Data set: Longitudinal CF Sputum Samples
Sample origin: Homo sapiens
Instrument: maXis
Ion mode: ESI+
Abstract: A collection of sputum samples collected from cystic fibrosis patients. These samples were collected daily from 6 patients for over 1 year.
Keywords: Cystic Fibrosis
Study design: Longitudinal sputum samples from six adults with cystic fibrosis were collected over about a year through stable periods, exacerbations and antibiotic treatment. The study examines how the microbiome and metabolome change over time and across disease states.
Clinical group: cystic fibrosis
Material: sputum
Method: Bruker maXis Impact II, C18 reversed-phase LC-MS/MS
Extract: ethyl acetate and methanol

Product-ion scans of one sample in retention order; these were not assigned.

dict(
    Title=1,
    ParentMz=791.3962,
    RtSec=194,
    peaks=[(435.190, 100), (286.176, 30), (506.227, 24), (791.394, 20), (357.215, 16), (436.183, 13), (251.112, 11), (399.166, 8), (507.218, 8), (185.094, 7), (286.142, 6), (788.396, 6), (417.192, 6), (789.403, 5), (187.077, 5), (268.133, 5), (338.141, 5), (173.097, 4), (405.153, 4), (556.836, 4), (233.092, 4), (437.185, 4), (216.103, 4), (789.297, 4), (416.188, 4), (645.787, 4), (129.112, 4), (773.363, 4)]
)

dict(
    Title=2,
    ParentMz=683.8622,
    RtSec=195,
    peaks=[(683.859, 100), (674.368, 12), (229.153, 8), (682.356, 8), (675.394, 6), (369.171, 6), (483.233, 6), (567.790, 6), (230.110, 6), (618.809, 6), (681.385, 5), (680.863, 5), (589.272, 5), (676.385, 5), (286.173, 4), (201.127, 4), (302.162, 4), (260.106, 4), (295.154, 4), (457.279, 4), (570.294, 4), (605.814, 4), (669.361, 4), (212.103, 4), (553.232, 4), (681.818, 4), (215.132, 4), (627.304, 4)]
)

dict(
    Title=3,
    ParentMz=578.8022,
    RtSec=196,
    peaks=[(578.799, 100), (234.109, 80), (136.078, 80), (185.165, 76), (166.089, 65), (277.119, 49), (213.164, 36), (217.084, 34), (201.125, 33), (133.064, 31), (120.085, 26), (199.070, 26), (398.720, 24), (276.137, 24), (294.146, 23), (317.185, 22), (243.134, 22), (497.770, 21), (159.076, 20), (432.133, 20), (203.103, 20), (261.121, 19), (186.169, 19), (415.218, 19), (326.212, 19), (391.205, 18), (173.129, 18), (472.235, 17)]
)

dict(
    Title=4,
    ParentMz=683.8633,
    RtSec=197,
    peaks=[(683.862, 100), (675.360, 10), (674.372, 8), (483.212, 7), (315.170, 6), (286.174, 6), (129.109, 6), (618.810, 5), (499.320, 5), (680.374, 5), (471.244, 5), (543.284, 5), (313.190, 4), (201.120, 4), (577.316, 4), (465.214, 4), (484.271, 4), (619.313, 4), (344.174, 4), (682.360, 4), (477.165, 4), (681.364, 4), (229.161, 4), (666.360, 4), (618.322, 4), (466.209, 4), (523.316, 4), (579.307, 4)]
)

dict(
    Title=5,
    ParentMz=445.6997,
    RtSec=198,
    peaks=[(120.083, 100), (159.093, 84), (324.148, 49), (182.082, 43), (275.125, 41), (287.172, 38), (245.184, 37), (269.160, 36), (170.060, 32), (404.167, 31), (201.124, 30), (184.071, 29), (165.055, 26), (202.084, 26), (110.072, 25), (136.079, 24), (132.082, 24), (297.154, 20), (247.130, 20), (215.139, 20), (195.086, 20), (258.097, 20), (173.128, 19), (416.185, 18), (329.149, 18), (239.116, 17), (251.152, 16), (86.101, 16)]
)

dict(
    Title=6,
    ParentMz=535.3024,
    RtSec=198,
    peaks=[(129.105, 100), (535.299, 58), (136.077, 36), (84.050, 32), (201.124, 30), (439.268, 25), (86.101, 22), (203.093, 22), (292.160, 22), (390.219, 21), (120.086, 20), (340.178, 18), (491.259, 17), (371.185, 17), (245.079, 17), (412.710, 17), (146.120, 16), (314.103, 16), (132.103, 16), (231.105, 16), (288.110, 16), (486.244, 16), (200.146, 15), (300.187, 15), (312.117, 15), (378.172, 14), (389.727, 14), (385.140, 14)]
)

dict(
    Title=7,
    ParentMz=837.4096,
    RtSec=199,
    peaks=[(837.407, 100), (794.399, 41), (820.374, 24), (424.144, 14), (637.312, 13), (343.166, 13), (516.249, 12), (398.180, 12), (672.336, 12), (452.220, 11), (155.084, 11), (272.161, 11), (301.112, 11), (638.287, 11), (497.231, 11), (795.405, 11), (499.232, 11), (624.271, 10), (229.156, 10), (458.190, 10), (508.229, 10), (629.337, 9), (613.743, 9), (493.283, 9), (386.197, 9), (664.390, 9), (638.322, 9), (129.111, 9)]
)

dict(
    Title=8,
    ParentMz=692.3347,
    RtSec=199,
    peaks=[(215.142, 100), (413.164, 75), (244.095, 40), (342.129, 34), (431.175, 34), (690.347, 29), (383.227, 29), (674.346, 28), (357.175, 27), (689.382, 22), (514.263, 21), (613.326, 17), (574.306, 17), (316.117, 17), (689.324, 16), (229.152, 16), (686.313, 16), (430.153, 16), (559.273, 16), (410.197, 15), (571.274, 15), (674.859, 14), (399.185, 14), (362.166, 13), (457.278, 13), (216.139, 12), (627.308, 12), (217.118, 12)]
)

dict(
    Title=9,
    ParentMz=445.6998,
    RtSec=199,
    peaks=[(120.083, 100), (201.125, 83), (159.094, 81), (269.161, 75), (86.100, 71), (229.117, 62), (202.083, 62), (324.144, 60), (275.125, 58), (136.079, 52), (287.171, 50), (184.072, 50), (110.074, 42), (201.089, 42), (173.128, 40), (297.157, 37), (332.654, 35), (315.164, 35), (258.100, 34), (245.186, 32), (182.085, 32), (314.135, 31), (416.182, 30), (214.118, 27), (129.107, 26), (155.121, 26), (298.151, 25), (132.082, 24)]
)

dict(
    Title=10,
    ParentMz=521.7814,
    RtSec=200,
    peaks=[(136.077, 100), (521.779, 80), (129.105, 38), (440.251, 36), (317.190, 33), (462.251, 33), (120.068, 30), (331.193, 27), (358.162, 25), (412.715, 23), (440.756, 21), (380.716, 20), (398.719, 19), (203.101, 19), (342.181, 18), (229.117, 18), (102.057, 17), (441.243, 17), (399.220, 17), (277.121, 16), (413.227, 16), (219.134, 15), (279.134, 15), (86.099, 13), (201.125, 13), (226.116, 13), (231.104, 12), (356.181, 12)]
)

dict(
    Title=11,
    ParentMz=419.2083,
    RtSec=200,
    peaks=[(187.145, 100), (120.082, 75), (143.120, 57), (166.087, 31), (171.116, 28), (86.101, 25), (127.052, 22), (201.122, 21), (340.196, 20), (172.075, 19), (129.107, 19), (110.074, 19), (215.142, 19), (249.127, 17), (102.059, 17), (114.057, 15), (199.176, 15), (244.094, 14), (155.084, 14), (188.072, 14), (136.079, 14), (189.119, 14), (370.179, 13), (306.135, 13), (197.123, 12), (260.143, 12), (141.112, 12), (300.126, 12)]
)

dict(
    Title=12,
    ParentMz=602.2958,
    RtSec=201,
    peaks=[(203.102, 100), (229.156, 68), (599.339, 67), (600.336, 31), (359.119, 30), (397.200, 22), (244.093, 20), (388.107, 18), (136.076, 15), (84.085, 15), (427.209, 15), (350.166, 14), (471.218, 14), (377.670, 13), (204.104, 13), (389.204, 13), (473.179, 13), (278.121, 13), (472.203, 12), (243.142, 12), (173.132, 12), (460.222, 11), (351.173, 11), (342.184, 11), (197.077, 11), (486.249, 11), (501.232, 11), (231.159, 11)]
)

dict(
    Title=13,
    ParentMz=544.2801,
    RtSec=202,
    peaks=[(188.070, 100), (302.135, 71), (405.869, 67), (205.099, 65), (243.133, 35), (129.106, 34), (528.297, 32), (203.105, 30), (132.106, 28), (201.088, 27), (229.152, 27), (277.120, 27), (189.076, 26), (301.116, 25), (173.094, 23), (415.225, 21), (211.146, 20), (215.138, 20), (406.204, 20), (317.182, 20), (226.119, 20), (201.128, 20), (200.144, 19), (229.117, 18), (249.127, 18), (136.078, 17), (206.100, 17), (297.147, 17)]
)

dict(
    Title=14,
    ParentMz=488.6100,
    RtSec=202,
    peaks=[(244.092, 100), (245.080, 81), (229.120, 46), (245.189, 45), (188.071, 37), (201.124, 33), (263.140, 33), (129.103, 32), (217.083, 32), (205.096, 32), (197.130, 31), (171.113, 29), (216.099, 28), (302.150, 27), (357.172, 27), (214.119, 25), (242.151, 24), (86.099, 23), (358.159, 22), (284.132, 21), (159.090, 20), (243.133, 19), (340.162, 19), (246.081, 16), (120.082, 16), (143.121, 16), (157.101, 16), (166.089, 16)]
)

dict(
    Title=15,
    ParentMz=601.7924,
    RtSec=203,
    peaks=[(229.154, 100), (203.103, 80), (599.334, 36), (230.161, 28), (388.100, 27), (245.075, 27), (350.172, 25), (215.139, 24), (471.154, 21), (535.768, 20), (438.244, 20), (598.289, 20), (358.166, 20), (599.276, 19), (244.092, 19), (217.116, 19), (600.246, 19), (457.321, 18), (217.138, 17), (272.156, 17), (400.124, 16), (254.148, 16), (486.245, 16), (203.067, 16), (387.201, 15), (440.204, 15), (591.102, 15), (593.772, 15)]
)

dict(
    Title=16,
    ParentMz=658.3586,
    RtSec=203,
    peaks=[(279.135, 100), (656.348, 74), (585.260, 41), (231.170, 38), (344.157, 38), (502.293, 37), (435.252, 36), (229.155, 36), (330.125, 35), (132.105, 35), (316.151, 30), (415.254, 29), (136.075, 29), (215.136, 28), (455.196, 28), (585.741, 27), (216.098, 27), (205.097, 25), (394.207, 25), (431.183, 25), (280.137, 24), (300.171, 23), (629.273, 23), (386.716, 21), (655.259, 20), (578.350, 20), (655.637, 20), (442.240, 19)]
)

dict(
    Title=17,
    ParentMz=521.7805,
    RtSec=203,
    peaks=[(136.078, 100), (521.779, 58), (317.187, 42), (440.249, 35), (331.185, 33), (398.719, 32), (380.720, 25), (124.089, 21), (120.067, 18), (261.123, 18), (356.180, 17), (331.690, 17), (233.131, 17), (219.136, 16), (317.691, 16), (451.229, 14), (462.251, 14), (412.714, 14), (399.219, 12), (366.724, 12), (394.207, 12), (246.132, 11), (229.155, 11), (86.102, 10), (413.221, 10), (281.125, 10), (448.253, 9), (342.181, 9)]
)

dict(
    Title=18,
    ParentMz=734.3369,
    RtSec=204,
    peaks=[(734.336, 100), (731.389, 8), (732.397, 7), (702.327, 6), (129.105, 5), (603.280, 5), (416.250, 4), (413.165, 4), (431.258, 4), (229.157, 3), (702.368, 3), (373.189, 3), (226.119, 3), (548.833, 3), (280.139, 3), (604.232, 3), (682.491, 3), (326.152, 3), (444.203, 3), (361.185, 3), (732.008, 2), (684.512, 2), (415.250, 2), (526.794, 2), (612.793, 2), (726.834, 2), (471.730, 2), (629.544, 2)]
)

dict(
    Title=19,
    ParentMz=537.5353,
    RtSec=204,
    peaks=[(215.140, 100), (110.072, 81), (259.090, 71), (243.137, 69), (147.083, 58), (382.881, 55), (293.109, 53), (525.809, 51), (249.129, 50), (263.138, 50), (251.105, 46), (241.084, 46), (288.082, 45), (120.082, 42), (182.082, 40), (244.156, 39), (393.714, 39), (277.116, 39), (535.223, 38), (279.098, 37), (227.173, 37), (474.280, 37), (171.108, 36), (327.132, 35), (102.056, 35), (311.173, 35), (531.776, 34), (245.189, 34)]
)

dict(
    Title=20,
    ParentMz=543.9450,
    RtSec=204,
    peaks=[(302.136, 100), (188.073, 70), (215.138, 48), (120.083, 38), (229.151, 34), (201.124, 33), (301.112, 32), (415.213, 28), (203.108, 27), (245.189, 26), (540.789, 23), (229.120, 23), (267.135, 22), (542.269, 22), (182.083, 22), (249.124, 21), (243.132, 21), (173.093, 20), (542.311, 20), (145.095, 19), (378.163, 18), (277.118, 17), (186.123, 16), (413.190, 16), (205.102, 16), (226.159, 16), (316.147, 16), (387.240, 16)]
)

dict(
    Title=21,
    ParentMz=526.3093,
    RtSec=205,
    peaks=[(187.108, 100), (229.154, 54), (368.225, 25), (157.135, 25), (227.108, 24), (263.143, 21), (273.141, 19), (281.158, 19), (211.144, 18), (188.112, 18), (159.092, 17), (299.174, 17), (169.096, 17), (120.082, 17), (199.112, 17), (215.143, 16), (240.131, 16), (302.149, 16), (279.093, 14), (428.212, 14), (295.164, 14), (136.079, 13), (450.222, 13), (290.701, 13), (329.145, 13), (410.761, 13), (143.116, 13), (187.138, 13)]
)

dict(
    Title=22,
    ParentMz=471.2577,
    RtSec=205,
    peaks=[(136.078, 100), (201.124, 75), (389.724, 54), (229.121, 53), (229.155, 39), (215.139, 33), (246.141, 32), (200.143, 27), (137.080, 23), (344.137, 22), (317.194, 22), (132.104, 21), (110.071, 21), (439.267, 21), (390.227, 20), (243.132, 18), (147.046, 18), (394.214, 18), (471.259, 17), (187.108, 15), (398.718, 15), (211.148, 15), (281.124, 14), (230.082, 13), (310.172, 12), (143.122, 12), (253.130, 12), (216.137, 12)]
)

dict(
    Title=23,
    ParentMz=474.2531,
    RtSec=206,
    peaks=[(201.124, 100), (229.119, 75), (136.078, 70), (229.153, 32), (86.099, 29), (390.225, 28), (243.130, 27), (215.142, 27), (246.141, 26), (120.084, 26), (228.134, 24), (230.075, 24), (124.086, 23), (200.141, 23), (245.186, 22), (389.725, 22), (187.111, 22), (439.268, 20), (212.093, 19), (272.156, 19), (202.127, 19), (147.043, 19), (132.102, 18), (275.145, 18), (203.104, 17), (344.145, 17), (227.176, 16), (231.100, 15)]
)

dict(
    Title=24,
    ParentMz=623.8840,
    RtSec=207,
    peaks=[(622.030, 100), (623.881, 80), (156.077, 35), (215.139, 14), (622.337, 13), (621.323, 9), (129.104, 9), (229.118, 7), (360.127, 6), (106.052, 6), (286.138, 6), (605.874, 6), (166.086, 6), (201.125, 5), (476.237, 5), (340.196, 5), (263.138, 5), (621.837, 5), (354.195, 5), (343.154, 5), (489.275, 5), (558.286, 5), (622.130, 5), (156.113, 5), (523.944, 5), (213.088, 5), (297.155, 5), (566.720, 4)]
)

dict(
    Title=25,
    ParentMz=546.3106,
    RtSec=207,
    peaks=[(302.136, 100), (173.094, 95), (145.102, 59), (201.123, 49), (215.140, 35), (245.185, 35), (284.125, 31), (120.085, 31), (129.105, 31), (229.118, 24), (188.069, 22), (217.081, 22), (201.085, 20), (159.092, 20), (202.124, 18), (197.125, 18), (302.092, 17), (183.116, 16), (304.113, 16), (243.137, 16), (138.094, 16), (169.097, 15), (250.134, 15), (86.097, 14), (171.109, 14), (375.219, 14), (132.105, 14), (205.098, 14)]
)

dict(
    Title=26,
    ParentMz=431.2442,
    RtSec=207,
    peaks=[(120.082, 100), (129.104, 37), (159.093, 32), (186.124, 31), (173.130, 31), (130.070, 29), (159.076, 24), (84.087, 23), (201.124, 22), (215.141, 21), (86.102, 19), (157.069, 19), (197.135, 16), (199.187, 16), (147.076, 16), (157.138, 15), (240.135, 15), (173.062, 14), (205.098, 14), (158.044, 14), (209.097, 14), (245.131, 14), (385.221, 14), (195.080, 13), (237.139, 13), (152.093, 13), (202.094, 13), (252.175, 13)]
)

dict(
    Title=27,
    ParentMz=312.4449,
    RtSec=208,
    peaks=[(156.078, 100), (242.196, 69), (225.173, 49), (270.193, 40), (157.108, 35), (129.103, 32), (110.075, 30), (300.153, 25), (136.078, 24), (183.151, 23), (243.203, 23), (86.102, 22), (127.091, 21), (211.151, 21), (140.084, 19), (182.167, 17), (284.125, 17), (112.091, 16), (200.135, 15), (156.123, 14), (187.070, 14), (237.128, 14), (232.129, 13), (159.077, 13), (185.103, 12), (237.175, 12), (254.161, 12), (135.111, 11)]
)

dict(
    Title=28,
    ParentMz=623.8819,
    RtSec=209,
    peaks=[(622.027, 100), (623.886, 32), (229.157, 14), (621.812, 11), (187.148, 10), (129.104, 10), (211.145, 9), (622.338, 8), (263.134, 7), (621.305, 7), (620.298, 7), (383.228, 7), (127.090, 7), (231.097, 6), (376.147, 6), (316.190, 6), (359.168, 6), (346.138, 6), (570.717, 6), (216.100, 6), (136.076, 5), (396.216, 5), (227.099, 5), (300.183, 5), (373.202, 5), (522.648, 5), (241.091, 5), (500.742, 5)]
)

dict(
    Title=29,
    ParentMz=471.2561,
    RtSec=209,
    peaks=[(136.077, 100), (389.724, 33), (439.265, 31), (124.089, 30), (471.254, 28), (246.134, 23), (159.093, 19), (317.187, 18), (390.225, 17), (451.230, 16), (394.206, 15), (129.103, 14), (281.121, 14), (137.081, 12), (170.062, 12), (183.150, 12), (119.051, 12), (272.159, 12), (215.137, 10), (317.688, 10), (201.123, 10), (260.200, 10), (86.100, 10), (147.045, 9), (398.719, 9), (463.262, 9), (209.103, 8), (229.154, 8)]
)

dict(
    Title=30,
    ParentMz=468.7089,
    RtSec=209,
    peaks=[(136.077, 100), (389.726, 70), (124.090, 38), (317.187, 34), (129.103, 32), (159.091, 29), (439.263, 29), (394.206, 21), (190.068, 21), (170.061, 17), (260.198, 16), (209.105, 14), (281.128, 14), (132.106, 14), (183.150, 14), (240.137, 12), (246.133, 12), (246.150, 12), (229.156, 12), (422.197, 11), (147.047, 11), (233.133, 11), (261.127, 11), (400.110, 11), (317.688, 11), (440.265, 10), (423.239, 10), (463.262, 10)]
)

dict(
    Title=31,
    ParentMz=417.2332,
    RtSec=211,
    peaks=[(201.124, 100), (129.104, 59), (86.100, 27), (110.074, 18), (84.084, 17), (136.080, 17), (120.084, 14), (141.103, 11), (132.104, 11), (156.100, 11), (229.120, 11), (242.195, 10), (166.092, 10), (143.102, 10), (168.116, 10), (312.191, 9), (143.121, 9), (144.080, 9), (202.123, 9), (183.118, 9), (225.168, 9), (157.110, 8), (129.125, 8), (187.146, 8), (157.133, 7), (346.127, 7), (235.118, 7), (270.186, 7)]
)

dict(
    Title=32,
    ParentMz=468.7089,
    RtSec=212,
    peaks=[(159.093, 100), (129.105, 66), (170.062, 55), (240.133, 48), (132.083, 36), (260.196, 32), (190.070, 29), (130.068, 29), (460.194, 28), (136.078, 20), (460.700, 19), (400.113, 18), (285.086, 16), (461.194, 14), (84.086, 13), (132.105, 12), (231.063, 12), (243.172, 12), (104.055, 11), (257.091, 11), (261.090, 10), (247.076, 9), (259.112, 9), (258.145, 9), (229.154, 8), (362.108, 8), (333.089, 8), (389.719, 8)]
)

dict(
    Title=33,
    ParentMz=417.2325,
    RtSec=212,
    peaks=[(201.123, 100), (136.076, 31), (86.098, 31), (141.105, 27), (143.122, 20), (110.075, 17), (120.083, 15), (137.081, 13), (186.121, 13), (202.126, 13), (226.120, 12), (156.102, 12), (234.139, 11), (183.119, 11), (155.083, 11), (129.105, 11), (189.122, 11), (187.107, 10), (159.094, 10), (166.088, 10), (251.098, 10), (84.052, 10), (157.108, 9), (279.143, 9), (173.129, 9), (191.075, 9), (205.106, 8), (185.099, 8)]
)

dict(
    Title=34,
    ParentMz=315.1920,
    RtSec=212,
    peaks=[(120.082, 100), (188.069, 72), (254.164, 55), (237.134, 46), (132.082, 34), (259.159, 33), (159.093, 32), (130.065, 26), (195.115, 21), (212.141, 20), (185.103, 18), (194.131, 15), (276.128, 15), (263.137, 15), (235.084, 14), (103.058, 13), (196.113, 12), (193.145, 12), (141.104, 11), (149.067, 11), (186.108, 11), (272.162, 10), (270.121, 10), (170.061, 9), (260.992, 9), (140.074, 9), (97.083, 9), (163.104, 9)]
)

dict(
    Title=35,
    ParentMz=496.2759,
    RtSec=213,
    peaks=[(201.124, 100), (279.171, 53), (120.084, 50), (233.148, 48), (166.088, 48), (302.100, 47), (229.120, 47), (155.082, 44), (86.100, 42), (215.142, 40), (217.080, 39), (496.278, 31), (314.147, 27), (270.149, 27), (373.131, 27), (227.117, 27), (201.087, 26), (102.060, 25), (173.058, 25), (187.069, 25), (130.053, 25), (380.162, 25), (129.105, 24), (315.188, 24), (173.130, 24), (200.140, 23), (136.077, 23), (141.101, 23)]
)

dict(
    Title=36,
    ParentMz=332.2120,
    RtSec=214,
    peaks=[(235.119, 100), (166.061, 39), (236.121, 36), (110.073, 22), (207.128, 22), (306.151, 20), (225.168, 19), (181.110, 17), (242.197, 17), (209.108, 17), (143.118, 16), (157.106, 13), (103.056, 13), (270.201, 13), (193.144, 13), (232.129, 13), (132.104, 12), (217.110, 12), (219.092, 12), (120.086, 11), (130.050, 11), (149.063, 11), (84.082, 11), (235.089, 10), (300.155, 10), (189.042, 10), (231.124, 10), (158.082, 10)]
)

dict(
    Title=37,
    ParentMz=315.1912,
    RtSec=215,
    peaks=[(120.084, 100), (254.160, 51), (185.104, 43), (195.113, 32), (112.091, 28), (237.133, 26), (259.155, 23), (113.075, 14), (116.074, 13), (121.088, 12), (140.086, 12), (238.142, 11), (263.141, 11), (196.115, 10), (167.120, 9), (272.174, 8), (276.184, 8), (188.071, 7), (86.101, 7), (143.085, 7), (217.131, 7), (255.166, 7), (98.063, 6), (103.058, 6), (146.064, 6), (115.085, 6), (244.143, 6), (156.080, 6)]
)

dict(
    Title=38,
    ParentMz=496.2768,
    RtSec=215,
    peaks=[(173.058, 100), (302.100, 99), (233.152, 91), (496.280, 89), (215.142, 63), (217.081, 60), (279.171, 55), (200.104, 52), (102.059, 51), (373.137, 48), (120.083, 43), (157.098, 41), (245.078, 39), (173.132, 37), (132.103, 37), (86.099, 37), (413.770, 33), (274.101, 33), (130.052, 32), (272.119, 32), (229.118, 29), (234.148, 29), (284.088, 28), (229.160, 28), (464.283, 26), (143.119, 26), (129.104, 25), (173.096, 25)]
)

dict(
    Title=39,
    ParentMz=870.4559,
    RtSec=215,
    peaks=[(628.328, 100), (870.458, 75), (398.165, 56), (739.361, 56), (629.333, 39), (497.231, 35), (640.293, 31), (721.357, 20), (498.228, 16), (370.173, 14), (610.317, 12), (622.283, 11), (852.447, 10), (740.374, 10), (285.154, 9), (623.278, 9), (287.131, 9), (269.127, 9), (722.338, 8), (213.090, 8), (399.168, 8), (525.319, 7), (612.303, 7), (270.102, 7), (243.140, 6), (613.325, 6), (359.223, 6), (611.331, 5)]
)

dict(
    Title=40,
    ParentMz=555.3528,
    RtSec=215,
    peaks=[(555.353, 100), (218.151, 18), (129.104, 13), (258.146, 11), (147.114, 11), (284.120, 11), (331.234, 9), (86.099, 7), (201.127, 7), (244.128, 7), (496.359, 7), (325.149, 6), (439.222, 6), (235.109, 5), (259.145, 5), (136.075, 5), (530.238, 5), (219.151, 4), (120.085, 4), (342.193, 4), (325.177, 4), (102.058, 4), (277.127, 4), (189.090, 4), (381.127, 4), (229.152, 4), (486.279, 4), (183.149, 4)]
)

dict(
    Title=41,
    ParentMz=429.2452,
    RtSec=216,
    peaks=[(120.083, 100), (209.142, 86), (237.136, 78), (136.077, 55), (110.074, 52), (129.106, 49), (201.127, 47), (173.128, 44), (187.110, 34), (247.134, 33), (292.189, 31), (86.098, 25), (229.152, 24), (132.102, 23), (429.243, 23), (229.118, 21), (203.135, 20), (238.140, 20), (84.083, 19), (256.110, 18), (210.158, 17), (202.126, 17), (189.123, 16), (197.103, 15), (258.131, 14), (270.172, 13), (337.221, 13), (216.122, 13)]
)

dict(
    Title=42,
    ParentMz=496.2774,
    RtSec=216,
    peaks=[(302.098, 100), (217.083, 93), (120.082, 80), (233.150, 73), (129.105, 60), (173.057, 59), (132.105, 49), (245.075, 48), (279.169, 47), (145.062, 43), (496.274, 43), (187.146, 36), (86.099, 34), (166.087, 31), (101.074, 30), (373.133, 30), (103.059, 26), (200.105, 26), (201.123, 25), (413.763, 24), (171.114, 22), (345.144, 22), (316.113, 22), (216.144, 21), (421.741, 21), (189.087, 20), (187.110, 20), (272.123, 20)]
)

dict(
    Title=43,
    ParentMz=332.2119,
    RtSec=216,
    peaks=[(235.119, 100), (110.074, 64), (166.063, 29), (306.158, 27), (209.104, 27), (86.102, 22), (181.115, 21), (330.190, 21), (207.123, 18), (304.215, 16), (149.060, 16), (236.119, 14), (167.068, 13), (132.102, 13), (187.142, 13), (304.172, 10), (120.083, 9), (157.110, 9), (237.096, 8), (141.101, 8), (162.099, 8), (210.107, 8), (164.086, 7), (129.113, 6), (157.127, 6), (136.090, 6), (217.067, 6), (93.051, 6)]
)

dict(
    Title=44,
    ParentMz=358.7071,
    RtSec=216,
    peaks=[(173.129, 100), (254.161, 56), (185.105, 56), (237.133, 26), (195.113, 18), (116.073, 17), (263.135, 17), (115.091, 14), (113.070, 13), (174.132, 13), (120.083, 11), (86.100, 10), (255.157, 9), (240.139, 7), (129.105, 7), (356.204, 7), (212.143, 7), (196.119, 7), (272.166, 6), (125.071, 6), (322.188, 6), (201.131, 6), (342.191, 6), (259.153, 5), (176.121, 5), (209.137, 5), (213.097, 5), (264.139, 5)]
)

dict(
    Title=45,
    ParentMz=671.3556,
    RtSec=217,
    peaks=[(227.103, 100), (443.249, 96), (326.167, 71), (201.123, 45), (187.148, 32), (215.143, 31), (120.081, 28), (229.117, 26), (444.245, 19), (298.174, 19), (277.117, 17), (244.171, 17), (211.141, 16), (459.219, 15), (387.137, 15), (185.094, 15), (322.163, 15), (301.150, 14), (280.172, 14), (554.276, 13), (213.084, 13), (244.127, 13), (228.104, 13), (228.142, 13), (327.172, 13), (212.147, 12), (101.074, 12), (409.210, 12)]
)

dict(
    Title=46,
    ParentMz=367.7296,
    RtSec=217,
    peaks=[(235.119, 100), (157.135, 49), (306.155, 24), (207.121, 19), (284.126, 18), (120.083, 18), (209.104, 18), (236.124, 17), (110.073, 16), (166.063, 13), (307.158, 12), (355.277, 12), (136.082, 11), (201.125, 10), (116.074, 10), (162.110, 9), (183.148, 9), (86.101, 8), (181.109, 8), (225.170, 8), (185.094, 8), (155.079, 7), (242.200, 7), (245.134, 7), (156.130, 7), (130.088, 6), (200.142, 6), (225.200, 6)]
)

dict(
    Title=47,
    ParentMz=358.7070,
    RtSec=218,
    peaks=[(173.130, 100), (254.161, 41), (237.134, 38), (259.152, 26), (185.103, 25), (86.101, 19), (116.073, 17), (128.110, 14), (195.112, 13), (113.073, 12), (115.090, 10), (174.132, 10), (120.083, 8), (263.140, 6), (255.165, 6), (209.139, 5), (140.082, 5), (272.177, 5), (125.070, 4), (186.110, 4), (157.111, 4), (87.060, 4), (194.129, 4), (158.095, 4), (259.092, 4), (129.107, 3), (217.138, 3), (333.173, 3)]
)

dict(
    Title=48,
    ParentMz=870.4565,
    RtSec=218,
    peaks=[(628.328, 100), (870.453, 58), (398.166, 33), (629.333, 30), (739.362, 22), (497.235, 17), (640.291, 16), (630.338, 10), (722.349, 9), (721.341, 9), (622.283, 8), (740.362, 8), (287.137, 8), (852.443, 7), (469.238, 7), (480.209, 7), (399.174, 7), (380.154, 6), (498.228, 6), (741.361, 6), (612.297, 5), (270.109, 5), (370.172, 5), (611.312, 5), (613.322, 4), (359.230, 4), (610.326, 4), (511.253, 4)]
)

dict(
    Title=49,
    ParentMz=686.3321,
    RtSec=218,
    peaks=[(680.358, 100), (679.855, 68), (229.157, 61), (686.329, 51), (386.163, 41), (679.988, 32), (202.081, 32), (285.114, 31), (303.128, 31), (440.207, 29), (257.122, 28), (680.867, 23), (230.158, 22), (683.338, 21), (275.134, 21), (458.219, 20), (387.173, 18), (215.137, 18), (680.666, 18), (588.296, 16), (517.205, 15), (404.179, 15), (327.127, 14), (459.224, 14), (120.083, 14), (535.227, 14), (120.068, 14), (518.207, 14)]
)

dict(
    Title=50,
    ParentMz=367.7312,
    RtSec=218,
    peaks=[(235.118, 100), (110.074, 32), (306.154, 23), (166.062, 21), (209.106, 16), (120.085, 16), (236.118, 14), (86.101, 14), (157.134, 13), (355.280, 11), (237.100, 11), (207.119, 11), (129.103, 10), (304.177, 9), (183.153, 8), (132.083, 7), (181.110, 7), (219.090, 7), (201.128, 7), (365.135, 6), (244.128, 6), (284.121, 6), (212.103, 6), (221.097, 6), (187.077, 5), (225.170, 5), (242.191, 5), (218.147, 5)]
)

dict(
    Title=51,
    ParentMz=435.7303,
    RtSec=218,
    peaks=[(398.167, 100), (215.136, 67), (287.135, 35), (213.086, 33), (120.083, 30), (110.075, 29), (86.101, 26), (129.103, 25), (132.101, 20), (201.128, 20), (370.166, 18), (197.125, 17), (334.151, 17), (340.201, 14), (263.139, 14), (183.151, 13), (175.084, 13), (185.096, 13), (301.109, 12), (243.130, 12), (112.091, 12), (324.189, 12), (270.111, 12), (143.119, 11), (253.095, 11), (385.253, 11), (397.214, 11), (404.249, 11)]
)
